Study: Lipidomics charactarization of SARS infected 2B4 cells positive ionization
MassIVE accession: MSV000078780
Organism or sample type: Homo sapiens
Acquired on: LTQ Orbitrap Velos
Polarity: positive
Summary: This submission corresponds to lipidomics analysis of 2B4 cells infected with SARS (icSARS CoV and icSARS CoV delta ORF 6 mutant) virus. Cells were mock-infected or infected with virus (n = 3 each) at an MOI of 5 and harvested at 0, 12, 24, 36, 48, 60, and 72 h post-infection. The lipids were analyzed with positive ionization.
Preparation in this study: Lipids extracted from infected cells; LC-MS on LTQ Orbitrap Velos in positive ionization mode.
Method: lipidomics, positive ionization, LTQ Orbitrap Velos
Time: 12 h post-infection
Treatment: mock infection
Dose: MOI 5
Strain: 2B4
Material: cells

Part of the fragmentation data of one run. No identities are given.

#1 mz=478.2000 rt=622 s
119.0277: 696;
120.0258: 385;
120.9800: 101;
251.0844: 188;
252.0927: 119;
253.1217: 158;
267.0976: 100;
268.0978: 82;
269.1847: 82;
279.0811: 89;
280.0914: 99;
281.0879: 116;
328.1285: 135;
357.0825: 82;
358.0831: 160;
415.1880: 334;
431.2343: 81;
432.1823: 999;
443.2000: 132;
459.4614: 109;
460.1823: 860;
461.1969: 803

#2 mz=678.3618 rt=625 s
209.0688: 11;
291.2040: 29;
335.2844: 18;
353.3258: 13;
397.1454: 12;
493.3430: 330;
511.3943: 10;
535.3638: 12;
573.3370: 15;
606.3610: 12;
617.4960: 11;
622.2483: 19;
625.3964: 23;
632.3646: 19;
634.2163: 17;
643.3818: 52;
659.6995: 24;
660.4164: 139;
661.4242: 999;
662.5262: 12;
663.7530: 15;
669.7399: 12

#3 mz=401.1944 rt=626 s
97.0042: 26;
119.0233: 999;
132.9849: 94;
151.0223: 76;
157.0391: 23;
173.0371: 32;
215.0468: 87;
233.0726: 92;
235.0548: 58;
265.0722: 105;
295.1274: 24;
301.1011: 50;
326.9714: 25;
331.1870: 53;
345.1071: 27;
347.1463: 63;
355.1671: 54;
357.2144: 35;
365.2104: 283;
369.0105: 25;
383.1978: 385;
384.1727: 39

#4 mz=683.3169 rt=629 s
258.8067: 6;
498.3429: 11;
547.1573: 8;
549.3049: 7;
563.4141: 7;
569.2247: 13;
577.2552: 13;
589.2547: 11;
595.0801: 12;
607.4277: 9;
623.3804: 9;
627.2674: 15;
637.3415: 21;
639.2443: 11;
647.3347: 9;
648.3691: 34;
651.3112: 7;
653.3560: 16;
655.2050: 19;
665.2820: 111;
666.3266: 57;
683.3090: 999

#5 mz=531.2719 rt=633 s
119.0520: 333;
133.0196: 304;
151.0157: 33;
157.0317: 38;
187.0562: 28;
199.0799: 43;
217.0893: 54;
229.0847: 22;
235.1315: 650;
237.1328: 88;
243.0631: 309;
245.0909: 32;
247.0912: 58;
253.1250: 22;
261.0615: 113;
277.0771: 43;
279.0773: 155;
295.0677: 39;
307.0794: 700;
397.1843: 538;
411.1666: 999;
513.2491: 23

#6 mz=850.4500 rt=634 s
321.2326: 60;
327.1777: 53;
381.2044: 43;
403.1281: 62;
416.2239: 65;
417.3004: 110;
419.2673: 71;
433.2782: 60;
434.2993: 89;
436.3669: 45;
437.2518: 385;
553.3298: 999;
554.7079: 39;
651.6451: 38;
655.2828: 74;
687.4117: 42;
698.3622: 99;
814.4976: 48;
815.6686: 53;
832.5027: 123;
833.4968: 434;
834.4586: 69

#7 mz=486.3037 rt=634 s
177.0015: 71;
237.0561: 190;
238.1226: 122;
249.0718: 82;
250.0857: 53;
319.1104: 50;
336.1447: 88;
338.0545: 65;
360.2448: 135;
410.2276: 91;
412.2257: 79;
413.2865: 113;
415.2081: 54;
417.0742: 114;
424.3389: 55;
426.3174: 56;
440.2154: 89;
450.3344: 56;
451.2380: 602;
458.2635: 66;
468.2457: 594;
469.3172: 999

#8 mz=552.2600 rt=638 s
119.9736: 141;
137.9621: 496;
400.1736: 10;
411.2109: 10;
415.2029: 112;
418.0739: 14;
423.1578: 16;
479.1987: 40;
506.2631: 12;
516.2365: 123;
517.2367: 28;
534.2471: 999;
535.3141: 136;
543.6042: 10

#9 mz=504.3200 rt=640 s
282.0547: 15;
363.2542: 19;
385.2454: 16;
415.2249: 139;
416.1783: 21;
417.2805: 20;
419.2438: 45;
429.2447: 21;
430.2393: 73;
431.2467: 17;
444.3259: 22;
448.2116: 16;
458.2132: 35;
459.3356: 64;
460.2776: 15;
468.3692: 23;
469.2779: 220;
476.1795: 14;
485.5439: 25;
486.2799: 180;
487.2569: 999;
495.4655: 14

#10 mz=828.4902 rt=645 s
395.2198: 96;
396.3100: 95;
413.1966: 310;
414.2600: 539;
469.0402: 78;
611.2824: 70;
628.6296: 224;
629.6422: 999;
631.3165: 78;
643.5538: 224;
691.3751: 104;
693.3532: 104;
737.4633: 105;
741.4620: 126;
754.3231: 78;
765.3788: 124;
768.3444: 80;
775.3798: 247;
784.6099: 109;
793.3024: 541;
810.3533: 601;
811.3687: 587

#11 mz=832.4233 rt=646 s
295.2035: 149;
339.2660: 142;
355.1329: 131;
383.3083: 228;
418.2459: 123;
438.2874: 145;
633.5818: 203;
647.6891: 999;
697.1965: 116;
699.3217: 123;
745.6298: 260;
769.5061: 128;
776.4508: 106;
788.5210: 209;
789.3020: 102;
796.4762: 166;
797.4517: 747;
802.1379: 153;
803.5664: 102;
814.5010: 846;
815.5023: 892;
816.5637: 145

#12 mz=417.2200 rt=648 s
119.0850: 999;
120.0883: 663;
121.0916: 160;
133.0640: 11;
417.2231: 27

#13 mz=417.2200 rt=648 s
91.0621: 33;
92.0388: 19;
119.0412: 999;
120.0450: 682;
121.0339: 188;
126.9794: 68;
127.9707: 41;
128.9855: 21;
132.9946: 47;
134.0594: 36;
248.1384: 18;
249.0393: 23;
260.0604: 16;
277.1492: 23;
278.0726: 47;
279.0700: 73;
280.0699: 23;
281.0913: 33;
295.0857: 52;
296.0881: 175;
297.0675: 252;
399.1953: 27

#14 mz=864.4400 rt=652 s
450.4264: 117;
564.6981: 101;
570.1434: 104;
604.5285: 100;
653.6547: 271;
679.5499: 428;
694.4341: 122;
717.4135: 95;
737.6915: 158;
759.4161: 109;
763.5106: 122;
774.7341: 125;
777.6604: 133;
808.3241: 300;
810.3905: 100;
818.4390: 183;
828.6562: 99;
829.4472: 255;
846.5872: 945;
847.6057: 999;
856.1304: 111;
864.4522: 444

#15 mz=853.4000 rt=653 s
423.1588: 82;
437.1714: 651;
438.1874: 999;
439.1763: 743;
440.2003: 22;
453.3078: 53;
489.5147: 18;
519.3159: 18;
653.5988: 19;
654.6698: 71;
668.6339: 20;
754.6107: 22;
793.6074: 20;
800.3621: 19;
807.4664: 18;
816.1319: 15;
817.4571: 31;
818.4205: 47;
823.2623: 19;
823.8632: 15;
835.3655: 193;
836.4938: 112

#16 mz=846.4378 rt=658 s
281.1470: 78;
295.2275: 36;
323.3214: 65;
415.2399: 907;
432.1840: 999;
449.3536: 110;
450.8312: 36;
453.3531: 25;
507.6055: 48;
508.3921: 49;
579.2894: 60;
629.4744: 38;
641.3391: 54;
647.4136: 91;
657.2346: 76;
661.5164: 46;
690.8041: 39;
753.2981: 65;
758.2731: 146;
811.8580: 65;
817.3906: 145;
829.4374: 60

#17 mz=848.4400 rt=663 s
383.1890: 175;
415.2064: 569;
416.2806: 569;
417.2469: 366;
432.3538: 180;
433.2547: 339;
434.2400: 243;
649.6093: 354;
663.5032: 279;
747.5781: 245;
757.3942: 78;
767.4480: 81;
768.7234: 104;
787.8120: 124;
792.5349: 113;
795.4232: 127;
802.2889: 153;
811.5529: 103;
812.6902: 90;
813.4138: 255;
830.3718: 999;
831.3926: 699

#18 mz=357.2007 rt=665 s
119.0384: 66;
126.0495: 127;
133.0612: 39;
161.0574: 41;
167.1272: 43;
184.0613: 817;
195.0791: 817;
213.0324: 999;
223.0480: 207;
238.0765: 155;
241.0664: 86;
251.0591: 40;
266.0701: 777;
268.9947: 86;
284.0607: 108;
297.1113: 37;
301.1029: 43;
311.1303: 49;
321.2049: 49;
322.1450: 59;
339.1757: 254;
340.1597: 36

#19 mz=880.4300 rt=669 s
450.2769: 169;
465.2122: 129;
466.0941: 103;
601.4428: 130;
695.5814: 304;
737.3229: 105;
762.5190: 133;
780.3300: 106;
789.3572: 157;
793.6013: 314;
820.4932: 120;
824.4897: 113;
827.7990: 116;
834.4855: 280;
836.5366: 211;
837.8282: 128;
845.4277: 540;
848.1865: 111;
858.0402: 101;
862.3293: 999;
863.3898: 814;
864.0956: 113

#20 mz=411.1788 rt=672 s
105.0601: 29;
111.0276: 105;
119.0472: 22;
133.0341: 999;
201.0546: 25;
215.0624: 40;
243.0688: 293;
261.0938: 349;
267.1129: 11;
275.1369: 13;
277.0782: 108;
283.2530: 11;
305.1541: 14;
351.1989: 10;
355.1640: 14;
365.1901: 34;
375.2410: 35;
383.2365: 11;
392.3353: 54;
393.2257: 253;
394.3370: 44

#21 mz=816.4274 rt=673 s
402.3011: 14;
473.2622: 14;
605.5265: 74;
617.6611: 21;
629.5215: 45;
630.5333: 57;
631.5643: 999;
632.4027: 22;
662.6177: 13;
679.6637: 14;
718.5732: 15;
725.3847: 13;
753.3665: 20;
756.4447: 14;
760.3528: 14;
763.4270: 34;
771.3500: 16;
772.4776: 15;
780.7195: 19;
781.4565: 106;
798.4169: 107;
799.3474: 98

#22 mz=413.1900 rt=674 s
111.0233: 37;
119.0500: 277;
128.9874: 146;
133.0083: 243;
133.9586: 41;
145.0459: 32;
151.0433: 32;
173.0170: 77;
199.0641: 99;
215.0662: 80;
227.0687: 64;
245.1003: 139;
261.0789: 44;
263.0962: 134;
277.0894: 27;
279.0895: 999;
353.2433: 24;
367.1796: 28;
377.1506: 28;
394.2585: 25;
395.2029: 542;
396.2160: 43

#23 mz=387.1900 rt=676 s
101.0594: 19;
119.0852: 29;
120.0886: 15;
175.0149: 144;
191.1062: 17;
227.0459: 14;
231.0773: 76;
275.0670: 110;
331.1292: 999

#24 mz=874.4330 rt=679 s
282.9703: 45;
437.1810: 38;
559.2691: 132;
569.3290: 145;
607.2946: 69;
614.6577: 134;
689.5696: 249;
739.4440: 46;
740.3478: 205;
741.3336: 999;
765.4477: 37;
768.3386: 38;
773.5933: 47;
783.3438: 58;
787.4440: 54;
821.4589: 53;
828.4923: 62;
830.4932: 44;
838.6605: 50;
839.4328: 196;
856.4355: 274;
857.3068: 526

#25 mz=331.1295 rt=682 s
83.0730: 79;
101.0503: 31;
174.9645: 540;
180.9911: 59;
226.9940: 78;
231.0314: 338;
249.1000: 46;
252.9921: 21;
257.0998: 26;
271.1324: 35;
274.1197: 38;
275.0582: 999;
285.1484: 58;
287.1170: 26;
289.1937: 30;
295.1539: 60;
301.1116: 26;
302.1771: 21;
303.1715: 56;
312.2115: 102;
313.1736: 380;
314.1502: 24

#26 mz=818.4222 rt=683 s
403.1675: 27;
404.1192: 34;
619.5534: 132;
631.5606: 29;
632.6185: 85;
633.5811: 999;
634.5262: 28;
671.3287: 48;
703.5092: 33;
709.3632: 28;
713.3560: 34;
729.3633: 44;
737.4212: 39;
755.3766: 42;
765.3445: 56;
772.3336: 35;
774.4042: 55;
775.4156: 45;
783.4081: 248;
799.6180: 27;
800.3831: 306;
801.3945: 497

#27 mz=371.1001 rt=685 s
91.0571: 124;
113.0416: 72;
119.0848: 47;
133.0643: 100;
134.0676: 46;
159.0468: 44;
167.0331: 37;
175.1113: 38;
185.1163: 64;
238.1191: 34;
247.1658: 37;
266.9976: 45;
268.9773: 77;
283.1423: 539;
285.0085: 999;
297.1224: 233;
299.0607: 52;
301.1187: 36;
315.1381: 124;
335.2541: 254;
353.2173: 167;
355.0684: 404

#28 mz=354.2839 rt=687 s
103.0628: 999;
163.1106: 11;
175.0776: 785;
175.8553: 16;
267.0258: 12;
337.1711: 470

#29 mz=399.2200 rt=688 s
91.0524: 15;
111.0362: 23;
119.0686: 999;
120.0788: 26;
129.0225: 84;
133.0262: 49;
134.0024: 14;
151.0289: 24;
231.1380: 17;
243.0819: 16;
249.1157: 20;
261.1089: 196;
263.1205: 120;
279.1017: 320;
299.1636: 43;
329.1270: 25;
343.2279: 17;
353.1665: 27;
361.2498: 20;
363.3010: 18;
371.1726: 19;
381.2233: 145

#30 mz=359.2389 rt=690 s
225.0520: 37;
253.0928: 51;
259.2129: 36;
265.1275: 40;
269.1165: 43;
271.1212: 66;
277.1046: 51;
285.1190: 93;
287.2457: 54;
299.1373: 67;
301.1780: 36;
303.1283: 261;
313.1699: 124;
315.1851: 53;
317.2238: 54;
321.2042: 64;
323.2299: 76;
327.0333: 54;
331.2251: 101;
341.1847: 999;
342.2047: 142;
343.1061: 34

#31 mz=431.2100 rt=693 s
119.0370: 117;
133.0329: 116;
134.0272: 59;
135.0254: 73;
279.0968: 67;
280.0948: 68;
281.1132: 104;
297.0930: 300;
318.9490: 113;
320.9083: 172;
343.0143: 84;
356.1612: 80;
357.1777: 472;
368.3117: 67;
371.2169: 66;
375.1348: 64;
385.1689: 189;
395.2339: 91;
412.2489: 75;
413.1901: 999;
414.1515: 404;
415.0136: 106

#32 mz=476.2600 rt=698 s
119.0509: 13;
135.0391: 16;
235.0573: 360;
363.2371: 10;
364.1821: 26;
367.1063: 12;
403.1560: 15;
417.2053: 18;
419.1895: 46;
420.2315: 250;
430.2320: 20;
441.1796: 22;
457.3589: 13;
458.3552: 99;
459.2372: 999

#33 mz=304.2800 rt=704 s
106.0623: 134;
118.1500: 25;
120.0547: 17;
137.9628: 45;
198.1937: 28;
215.1690: 15;
233.1526: 18;
234.0718: 14;
243.1542: 15;
247.1973: 17;
248.0969: 61;
256.3243: 17;
257.2306: 32;
258.1143: 34;
259.1986: 17;
260.0992: 11;
262.1357: 42;
268.1642: 22;
276.1326: 42;
285.1705: 41;
286.2139: 999;
287.1052: 307

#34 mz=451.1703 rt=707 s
210.1628: 49;
283.0539: 71;
301.1417: 96;
315.1034: 60;
317.0818: 92;
349.1654: 91;
366.2937: 78;
367.3020: 52;
377.1471: 180;
381.2451: 84;
387.1773: 63;
391.2261: 170;
395.1219: 339;
405.2096: 120;
406.2920: 51;
407.3585: 102;
415.2084: 158;
416.2089: 54;
423.1994: 71;
432.2281: 210;
433.2240: 999;
434.2403: 478

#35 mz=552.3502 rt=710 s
265.1291: 703;
266.1217: 759;
266.8819: 15;
311.1423: 92;
312.1558: 133;
369.2780: 25;
447.2449: 13;
459.0684: 21;
469.2635: 10;
479.3270: 12;
490.2271: 34;
493.3068: 20;
495.3275: 12;
497.1731: 17;
507.3206: 31;
509.2474: 16;
517.3201: 22;
518.2546: 23;
523.3649: 61;
525.2805: 17;
535.3361: 249;
536.3350: 999

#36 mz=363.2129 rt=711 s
177.0416: 29;
195.0680: 93;
233.1371: 30;
241.1016: 38;
249.0773: 120;
251.0141: 39;
257.1704: 36;
259.1239: 83;
263.0999: 130;
293.0901: 337;
303.1284: 40;
305.1829: 31;
306.1775: 33;
307.0811: 999;
317.1826: 300;
327.0388: 63;
331.1046: 30;
333.1774: 550;
335.1737: 111;
344.2804: 31;
345.1581: 390;
346.2103: 33

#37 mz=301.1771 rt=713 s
173.1089: 23;
187.1327: 22;
203.0827: 37;
217.1007: 32;
227.1366: 50;
229.0809: 20;
231.1315: 32;
239.1125: 21;
240.1893: 29;
241.2002: 56;
243.2073: 47;
244.0928: 27;
245.0682: 187;
255.1359: 186;
257.1832: 52;
259.1625: 61;
265.1154: 70;
269.1593: 25;
273.1483: 133;
282.2061: 81;
283.1691: 999;
284.2267: 28

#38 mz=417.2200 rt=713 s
119.0851: 999;
120.0884: 603;
121.0917: 155;
133.0640: 22;
265.1390: 20;
344.9758: 18;
346.9725: 97

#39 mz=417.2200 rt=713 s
91.0672: 32;
119.0466: 999;
120.0379: 718;
121.0308: 199;
126.9930: 74;
127.9612: 40;
132.9959: 69;
133.9985: 36;
278.0875: 42;
279.0871: 104;
280.0812: 29;
281.0829: 32;
295.0787: 52;
296.0921: 177;
297.0932: 248;
328.9624: 43;
347.1484: 42;
361.1526: 58;
371.1627: 38;
399.2133: 240;
400.1794: 44;
400.9969: 39

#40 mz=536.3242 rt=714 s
97.0640: 37;
115.0750: 999;
117.0364: 22;
135.0785: 28;
145.8408: 19;
149.0443: 142;
167.0548: 66;
184.0724: 66;
189.0942: 47;
190.1905: 18;
221.0864: 37;
281.0496: 158;
299.0609: 273;
344.9746: 98;
353.7914: 18;
359.0258: 34;
415.0340: 25;
423.4955: 18;
460.9473: 72;
481.2332: 21;
509.6925: 20;
520.9160: 350

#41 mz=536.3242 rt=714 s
280.9503: 62;
480.2439: 32;
500.5853: 55;
501.2722: 999;
503.0869: 98;
517.2567: 21;
518.2736: 112;
519.1398: 348;
520.0417: 18;
520.9265: 21

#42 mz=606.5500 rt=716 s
209.0974: 77;
247.2086: 75;
248.3030: 40;
265.2192: 331;
266.2005: 180;
267.2260: 125;
268.2302: 94;
321.3140: 55;
322.2633: 42;
421.1935: 322;
499.1706: 54;
532.6633: 89;
541.1752: 48;
543.3003: 59;
553.3289: 39;
571.2902: 219;
576.1135: 121;
588.3567: 204;
589.2921: 489;
597.5195: 398;
598.4276: 53;
606.5512: 999

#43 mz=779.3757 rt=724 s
209.0831: 209;
291.2755: 55;
327.2023: 179;
401.3405: 154;
493.3243: 70;
594.6448: 118;
611.3266: 999;
628.2228: 52;
641.8477: 59;
665.6440: 56;
673.2130: 47;
677.6818: 49;
716.2803: 50;
718.7133: 49;
719.4824: 120;
723.3832: 88;
733.5159: 85;
743.4479: 62;
744.4120: 169;
749.4292: 100;
761.3885: 615;
762.4361: 327

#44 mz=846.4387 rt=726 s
562.2704: 90;
564.2211: 127;
605.6488: 70;
639.4448: 58;
643.5591: 62;
647.5400: 68;
660.9792: 65;
661.6160: 999;
731.5498: 86;
737.3736: 73;
765.5685: 70;
783.3403: 128;
790.3520: 67;
793.4784: 141;
800.3890: 69;
802.5434: 79;
803.4112: 95;
810.5487: 80;
811.3726: 498;
827.4197: 105;
828.4304: 372;
829.3655: 355

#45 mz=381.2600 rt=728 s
133.0864: 52;
185.0483: 718;
231.1723: 39;
261.1984: 71;
279.0799: 93;
280.1236: 156;
281.1204: 100;
293.0862: 48;
307.0225: 120;
311.1766: 61;
321.1689: 97;
323.2514: 48;
325.1560: 203;
335.2645: 240;
339.1631: 49;
345.2550: 135;
346.3216: 48;
349.2860: 81;
353.1606: 83;
362.2341: 54;
363.1664: 999;
364.1893: 342

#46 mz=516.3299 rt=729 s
133.0297: 24;
295.1676: 35;
355.3014: 23;
373.1584: 195;
400.1623: 34;
411.1519: 29;
425.2446: 35;
427.2940: 44;
443.3042: 51;
453.2932: 30;
457.2364: 26;
460.2366: 45;
470.2843: 52;
472.3251: 24;
480.2420: 31;
481.2610: 101;
486.2688: 32;
497.3529: 45;
498.3080: 281;
499.2870: 999;
500.1439: 23;
507.5635: 76

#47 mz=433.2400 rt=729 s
98.9838: 19;
119.0851: 999;
133.0642: 18;
135.0549: 30;
147.0547: 29;
149.0703: 21;
165.0653: 117;
177.0903: 64;
211.1219: 13;
239.1169: 17;
253.1327: 146;
283.1427: 66;
299.1380: 80

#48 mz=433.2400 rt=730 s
119.0289: 999;
209.0041: 36;
223.1108: 37;
253.0722: 572;
254.0909: 24;
265.0944: 47;
266.1115: 34;
283.0998: 656;
284.0815: 26;
299.0801: 187;
313.0701: 31;
315.1144: 48;
320.9025: 66;
322.8405: 48;
363.2275: 42;
377.1437: 65;
387.2646: 39;
397.2290: 42;
398.2102: 70;
414.3318: 27;
415.2234: 224;
416.1916: 295

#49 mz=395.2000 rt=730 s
132.9935: 27;
153.0367: 19;
155.0380: 184;
169.0294: 18;
171.0395: 20;
199.0780: 29;
225.0748: 999;
245.0692: 38;
255.0733: 29;
261.0691: 36;
321.1619: 58;
323.1494: 17;
335.1491: 21;
339.1130: 24;
349.2108: 28;
359.2245: 17;
363.1586: 14;
367.2139: 13;
377.2092: 112;
378.2776: 13

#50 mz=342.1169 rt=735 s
97.0230: 470;
98.0183: 560;
115.9713: 523;
132.9854: 999;
150.0192: 206;
151.0269: 367;
178.0005: 131;
235.0622: 226;
236.0456: 145;
237.0900: 62;
241.1270: 69;
248.0631: 109;
265.0930: 427;
266.0732: 256;
281.1207: 118;
285.1041: 103;
286.2113: 81;
295.1526: 69;
296.1084: 133;
323.1570: 558;
324.1442: 785;
325.1328: 214

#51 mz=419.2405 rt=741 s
119.0259: 23;
135.0436: 42;
173.0486: 44;
217.1367: 22;
245.0933: 60;
273.1523: 171;
275.1224: 36;
301.1418: 276;
317.1749: 28;
319.1125: 25;
345.1921: 115;
349.2202: 85;
361.1970: 21;
363.1539: 999;
371.2105: 101;
373.2034: 92;
383.1949: 69;
387.1588: 24;
391.3067: 43;
401.2101: 404;
402.2346: 86;
419.2422: 61

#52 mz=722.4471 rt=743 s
537.4416: 67;
571.3688: 66;
575.3702: 39;
593.3171: 67;
607.5776: 43;
617.1264: 49;
631.2822: 42;
645.3828: 38;
649.2024: 42;
661.5178: 34;
662.3152: 50;
669.2192: 37;
676.2983: 64;
679.3826: 53;
686.5051: 85;
687.3959: 999;
691.1768: 31;
691.9653: 302;
692.5975: 806;
704.3743: 413;
705.3578: 353;
706.2223: 44

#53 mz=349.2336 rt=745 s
179.0435: 10;
221.1336: 20;
249.1136: 628;
249.9095: 15;
261.1024: 29;
279.1424: 999;
319.2023: 60;
321.2267: 63;
331.2053: 160

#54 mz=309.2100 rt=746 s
85.0323: 11;
114.9803: 62;
161.0220: 32;
193.0670: 39;
221.0807: 563;
221.7910: 10;
227.1918: 19;
231.1759: 26;
235.1239: 15;
239.1299: 18;
249.1466: 17;
253.1102: 999;
254.1493: 15;
259.1082: 23;
263.1783: 81;
277.1173: 472;
281.1906: 22;
291.1554: 97

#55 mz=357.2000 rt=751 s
217.0061: 13;
249.1027: 25;
268.9771: 13;
286.1024: 23;
287.0847: 120;
301.1101: 15;
319.1943: 999;
320.1804: 205;
321.1987: 76;
329.1581: 11;
339.1422: 33

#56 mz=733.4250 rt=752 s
184.0938: 22;
221.1031: 205;
249.0977: 124;
319.1984: 999;
673.4907: 11;
677.1721: 12;
689.2946: 13;
697.5811: 12;
698.3348: 43;
703.2632: 14;
715.2833: 99;
716.2792: 90

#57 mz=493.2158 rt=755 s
135.0215: 119;
209.0522: 150;
279.1513: 42;
297.1037: 89;
325.1431: 177;
327.1932: 60;
357.2241: 56;
375.1946: 57;
405.1766: 39;
419.2474: 123;
420.1825: 67;
423.2680: 46;
433.2597: 74;
437.2044: 126;
447.2860: 99;
457.2426: 136;
458.2822: 103;
465.3224: 95;
474.4746: 94;
475.2848: 573;
476.1918: 999;
476.9886: 47

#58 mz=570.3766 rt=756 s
135.0467: 93;
184.0616: 89;
285.1986: 171;
286.1796: 250;
295.2459: 59;
325.1796: 238;
326.1366: 189;
385.2277: 89;
409.1868: 60;
429.3521: 133;
476.4775: 67;
494.3444: 153;
507.2768: 213;
524.4697: 86;
526.3734: 97;
527.3390: 65;
535.3985: 283;
552.3317: 807;
553.4481: 999;
561.3392: 86;
562.1053: 86;
570.3715: 216

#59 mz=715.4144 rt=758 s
221.0886: 153;
249.0858: 114;
319.1698: 999;
319.8909: 15;
679.3839: 11;
680.3575: 31;
697.3135: 66;
698.3261: 149

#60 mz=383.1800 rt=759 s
119.0109: 898;
133.0824: 79;
173.0074: 60;
185.0214: 79;
186.0218: 81;
187.0219: 88;
215.0416: 173;
233.0641: 153;
247.0849: 63;
283.0882: 87;
313.0757: 416;
317.1595: 206;
327.1123: 178;
337.1887: 192;
339.2098: 82;
341.1640: 78;
347.1646: 999;
353.1305: 204;
355.1933: 113;
364.1826: 83;
365.1758: 852;
366.2573: 77
